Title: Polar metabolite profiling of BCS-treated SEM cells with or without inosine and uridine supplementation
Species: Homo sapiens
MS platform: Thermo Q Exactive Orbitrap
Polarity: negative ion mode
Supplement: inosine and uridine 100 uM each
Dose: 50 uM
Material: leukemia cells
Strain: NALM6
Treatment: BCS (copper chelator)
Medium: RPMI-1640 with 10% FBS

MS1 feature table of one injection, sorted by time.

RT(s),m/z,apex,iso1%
694,301.531,1.1e5,-
694,261.025,1.1e5,-
694,336.327,6.6e4,-
695,96.970,1.6e6,-
695,360.971,4.8e5,-
695,425.073,2.9e5,-
695,310.989,2.2e5,-
695,100.986,1.6e5,-
695,277.020,1.1e5,-
695,374.988,7.6e4,-
695,261.061,7.4e4,-
695,139.024,7.2e4,-
695,197.971,5.6e4,-
696,453.089,3.7e5,22
696,458.937,1.5e5,-
696,345.027,6.3e4,-
696,388.966,6.3e4,-
697,337.058,2.7e5,-
697,248.973,1.3e5,-
697,212.998,1.1e5,-
697,261.966,8.0e4,-
697,312.172,7.2e4,-
698,604.070,8.2e5,18
698,321.046,2.9e5,-
698,172.959,2.4e5,-
698,181.015,9.1e4,-
698,467.048,8.9e4,-
698,395.083,7.1e4,-
698,229.036,6.8e4,-
698,291.053,6.8e4,-
698,274.003,5.4e4,-
700,335.062,2.0e5,-
700,205.036,9.0e4,-
700,401.004,5.6e4,-
701,124.000,1.4e6,-
701,277.056,3.8e5,-
701,275.013,1.5e5,-
701,239.020,9.0e4,-
701,435.078,8.1e4,-
701,171.104,7.3e4,-
701,185.970,4.7e4,-
702,201.041,4.4e5,-
702,307.031,2.0e5,-
702,297.083,1.5e5,-
702,483.079,9.4e4,-
702,447.022,8.6e4,-
702,287.041,7.2e4,-
702,118.006,6.5e4,-
702,411.060,6.4e4,-
703,421.062,7.9e5,17
703,359.026,4.2e5,-
703,108.005,4.1e5,-
703,189.022,1.9e5,-
703,504.946,1.6e5,-
703,456.993,1.4e5,-
703,469.083,1.4e5,-
703,125.037,9.5e4,-
703,193.008,9.2e4,-
703,286.919,8.8e4,-
703,235.027,8.2e4,-
703,115.078,6.0e4,-
704,364.041,1.2e6,18
704,99.009,8.1e5,-
704,424.042,2.9e5,-
704,305.052,2.6e5,-
704,396.970,2.2e5,-
704,175.034,1.9e5,-
704,295.885,1.8e5,-
704,175.017,1.6e5,-
704,463.017,1.5e5,-
704,297.883,1.5e5,-
704,392.050,1.2e5,-
704,257.031,1.2e5,-
704,318.047,1.0e5,-
704,431.047,9.0e4,-
704,162.021,4.9e4,-
705,337.041,1.7e6,13
705,319.048,2.2e5,-
705,274.057,1.5e5,-
705,400.975,1.2e5,-
705,87.020,8.8e4,-
705,237.026,8.7e4,-
705,181.026,7.1e4,-
705,174.964,5.7e4,-
707,247.010,1.5e6,9
707,251.470,1.2e6,-
707,559.097,3.6e5,-
707,345.980,2.4e5,-
707,346.973,1.3e5,-
708,503.945,6.7e5,-
708,197.910,4.3e5,-
708,402.011,3.4e5,-
708,484.025,2.1e5,-
708,94.993,8.5e4,-
709,485.022,4.2e5,-
709,369.000,2.9e5,-
709,389.017,2.7e5,-
709,246.002,1.7e5,-
710,460.900,5.6e5,-
710,198.008,3.6e5,-
710,459.905,2.7e5,-
710,198.020,1.8e5,-
710,87.007,1.7e5,-
710,273.025,1.5e5,-
710,304.079,1.4e5,-
710,320.034,1.2e5,-
710,161.037,1.1e5,-
711,98.490,4.4e5,-
711,263.041,2.3e5,-
711,153.985,1.8e5,-
711,183.013,1.6e5,-
713,197.962,3.1e5,-
713,197.956,2.1e5,-
713,563.000,1.5e5,-
714,197.975,1.5e6,-
714,197.912,1.3e6,-
714,198.059,9.3e5,-
714,153.991,8.3e5,-
714,168.985,8.1e5,-
714,197.967,6.1e5,-
714,108.000,6.1e5,-
714,153.989,4.0e5,-
714,153.946,3.8e5,-
714,96.004,3.0e5,-
714,345.027,2.6e5,-
714,568.982,1.9e5,-
714,394.951,1.8e5,-
714,378.049,1.5e5,-
715,85.029,1.3e6,-
715,135.988,8.8e5,-
715,125.008,5.5e5,-
715,357.027,2.9e5,-
715,98.967,2.0e5,-
715,197.003,1.7e5,-
715,197.694,1.7e5,-
716,138.987,7.6e5,-
716,107.992,6.2e5,-
716,219.969,6.2e5,-
716,139.995,5.6e5,-
716,167.990,5.3e5,-
716,154.986,4.4e5,-
716,154.995,4.1e5,-
716,83.014,4.1e5,-
716,267.072,3.0e5,-
716,288.036,2.9e5,-
716,511.074,2.7e5,-
716,73.029,2.6e5,-
716,152.994,2.0e5,-
716,126.987,1.8e5,-
716,247.046,1.8e5,-
716,154.982,1.5e5,-
717,458.902,1.4e6,-
717,319.031,1.3e6,16
717,108.993,6.8e5,-
717,349.041,3.4e5,-
717,396.971,2.5e5,-
717,94.996,1.7e5,-
717,82.996,1.6e5,-
717,72.993,1.5e5,-
717,541.086,1.3e5,-
718,197.914,1.5e6,-
718,339.057,1.3e6,13
718,198.064,9.3e5,-
718,124.995,7.5e5,-
718,123.988,2.0e5,-
718,111.996,1.5e5,-
720,421.043,9.4e5,-
720,197.972,8.3e5,-
720,373.022,2.0e5,-
720,233.030,1.6e5,-
721,125.996,7.8e5,-
721,154.998,7.2e5,-
721,418.962,3.1e5,-
721,199.001,2.8e5,-
721,291.036,2.8e5,-
721,422.087,2.6e5,-
721,112.005,1.1e5,-
722,136.995,1.3e6,-
722,461.057,9.1e5,-
722,259.046,6.5e5,-
722,257.031,2.9e5,-
722,420.046,2.5e5,-
722,502.877,2.4e5,-
722,504.877,2.3e5,-
722,201.982,1.7e5,-
722,236.998,1.5e5,-
722,559.097,1.5e5,-
723,198.009,5.6e5,-
723,477.069,3.0e5,-
723,263.041,1.8e5,-
723,216.909,1.6e5,-
723,461.902,1.3e5,-
723,163.074,1.3e5,-
723,88.040,1.2e5,-
723,168.013,1.1e5,-
723,249.026,1.0e5,-
723,347.040,1.0e5,-
724,307.031,2.9e5,-
724,479.067,2.4e5,-
724,277.056,1.7e5,-
724,201.041,1.3e5,-
724,177.041,1.0e5,-
724,82.030,8.5e4,-
725,153.992,7.8e5,-
725,129.057,9.2e4,-
727,205.160,1.3e5,-
727,238.979,9.6e4,-
727,112.014,9.0e4,-
727,95.014,8.3e4,-
728,383.046,3.8e5,-
728,248.974,1.4e5,-
728,258.985,1.1e5,-
728,153.021,9.7e4,-
728,121.042,9.3e4,-
728,171.989,8.6e4,-
729,96.960,1.5e6,-
729,261.025,5.5e5,-
729,449.057,2.2e5,-
729,293.015,1.6e5,-
729,293.051,1.1e5,-
729,98.956,7.5e4,-
729,235.943,7.1e4,-
730,539.069,3.1e5,-
730,527.957,1.2e5,-
730,168.992,1.1e5,-
730,123.996,1.0e5,-
730,170.996,9.7e4,-
730,87.007,7.1e4,-
730,142.016,6.0e4,-
731,216.015,1.5e6,9
731,428.057,4.3e5,32
731,341.073,3.1e5,-
731,78.959,1.4e5,-
731,148.035,1.1e5,-
731,124.018,9.2e4,-
731,369.000,8.4e4,-
731,116.000,7.4e4,-
731,476.895,7.1e4,-
731,365.009,6.5e4,-
731,139.016,5.2e4,-
733,117.988,3.8e5,-
733,512.955,3.0e5,-
733,297.083,1.4e5,-
733,391.052,9.3e4,-
733,403.052,5.5e4,-
734,128.037,1.9e6,-
734,172.026,4.8e5,-
734,189.041,1.3e5,-
734,584.092,8.2e4,-
734,164.036,6.1e4,-
734,134.026,5.8e4,-
735,158.995,1.9e5,-
735,188.983,1.0e5,-
735,284.267,8.3e4,-
735,97.029,8.2e4,-
735,458.937,5.7e4,-
735,265.056,4.7e4,-
735,113.037,4.4e4,-
736,437.057,8.3e4,-
736,175.017,8.0e4,-
736,513.958,7.1e4,-
736,138.966,5.9e4,-
736,517.968,4.4e4,-
737,87.009,6.8e5,-
737,131.084,8.5e4,-
737,181.993,6.4e4,-
737,119.036,4.9e4,-
738,467.048,1.5e5,-
738,323.062,1.4e5,-
738,431.047,1.3e5,-
738,152.997,9.0e4,-
738,118.006,7.5e4,-
738,317.051,5.6e4,-
738,174.964,4.7e4,-
738,210.041,4.3e4,-
740,451.073,3.0e5,-
740,427.940,1.0e5,-
740,407.083,6.8e4,-
740,365.994,5.5e4,-
741,315.995,1.5e5,-
741,118.989,1.4e5,-
741,72.993,1.0e5,-
741,546.953,6.6e4,-
741,565.100,6.1e4,-
741,162.021,4.5e4,-
741,146.026,4.2e4,-
741,212.974,4.0e4,-
742,381.031,1.1e5,-
742,309.046,8.0e4,-
742,538.086,6.8e4,-
742,663.912,6.1e4,-
742,94.030,5.2e4,-
742,130.052,5.1e4,-
742,577.904,4.8e4,-
743,579.028,1.1e5,-
743,533.078,6.1e4,-
743,466.052,6.1e4,-
743,138.003,4.5e4,-
743,219.042,4.0e4,-
744,78.959,2.0e5,-
744,565.934,1.5e5,-
744,392.036,1.3e5,-
744,505.064,6.8e4,-
744,510.078,5.2e4,-
744,311.026,4.3e4,-
744,530.030,3.7e4,-
746,99.009,6.8e5,-
746,141.021,1.7e5,-
746,353.036,1.6e5,-
746,532.967,1.0e5,-
746,452.076,9.1e4,-
746,175.018,6.3e4,-
746,263.475,5.9e4,-
746,513.017,4.7e4,-
746,184.962,4.2e4,-
746,454.092,4.2e4,-
746,140.000,4.1e4,-
746,226.013,3.8e4,-
746,154.013,3.7e4,-
747,442.017,4.0e5,-
747,463.987,1.3e5,-
747,272.471,1.2e5,-
747,559.097,9.0e4,-
747,641.932,8.3e4,-
747,146.995,8.0e4,-
747,90.971,7.3e4,-
747,578.902,5.4e4,-
747,469.083,5.1e4,-
747,277.020,4.9e4,-
747,587.917,4.6e4,-
747,151.052,4.0e4,-
748,361.041,1.3e6,-
748,271.473,1.1e6,21
748,321.046,3.0e5,-
748,217.036,1.1e5,-
748,531.027,9.1e4,-
748,268.046,8.1e4,-
748,497.078,6.2e4,-
748,336.327,5.9e4,-
748,288.987,5.2e4,-
748,476.072,4.9e4,-
749,426.057,7.3e5,-
749,426.937,5.1e5,-
749,515.088,2.1e5,24
749,397.043,1.1e5,-
749,174.938,4.4e4,-
749,603.974,3.7e4,-
750,391.033,8.3e5,-
750,408.047,6.8e5,-
750,545.950,3.6e5,-
750,375.105,3.2e5,18
750,390.037,2.1e5,-
750,341.015,8.8e4,-
750,356.026,7.5e4,-
750,158.926,6.2e4,-
750,480.070,5.5e4,-
750,463.054,3.8e4,-
752,449.038,1.1e5,-
752,541.085,7.7e4,-
752,235.027,4.3e4,-
753,96.960,1.0e6,-
753,159.031,3.5e5,-
753,345.058,2.3e5,-
753,210.042,5.5e4,-
753,113.037,4.2e4,-
753,127.053,3.6e4,-
754,349.041,1.1e6,15
754,99.009,6.4e5,-
754,289.020,5.8e5,-
754,503.981,2.4e5,-
754,187.997,1.2e5,-
754,405.068,6.6e4,-
754,155.036,5.1e4,-
754,243.015,5.1e4,-
755,231.015,4.0e5,-
755,199.008,3.2e5,-
755,396.970,1.7e5,-
755,585.076,7.6e4,-
755,417.048,5.1e4,-
755,566.937,4.6e4,-
756,567.065,6.8e4,-
756,187.099,4.9e4,-
756,130.016,3.9e4,-
757,187.026,1.9e5,-
757,258.025,9.4e4,-
757,290.024,6.5e4,-
757,509.059,6.2e4,-
757,439.073,4.6e4,-
757,395.046,4.3e4,-
757,82.961,3.9e4,-
759,169.015,4.1e5,-
759,140.984,1.8e5,-
759,175.018,8.9e4,-
759,112.042,7.0e4,-
759,171.989,6.3e4,-
759,398.017,5.8e4,-
759,184.962,5.3e4,-
759,92.027,4.3e4,-
760,128.037,1.9e6,-
760,245.030,4.5e5,14
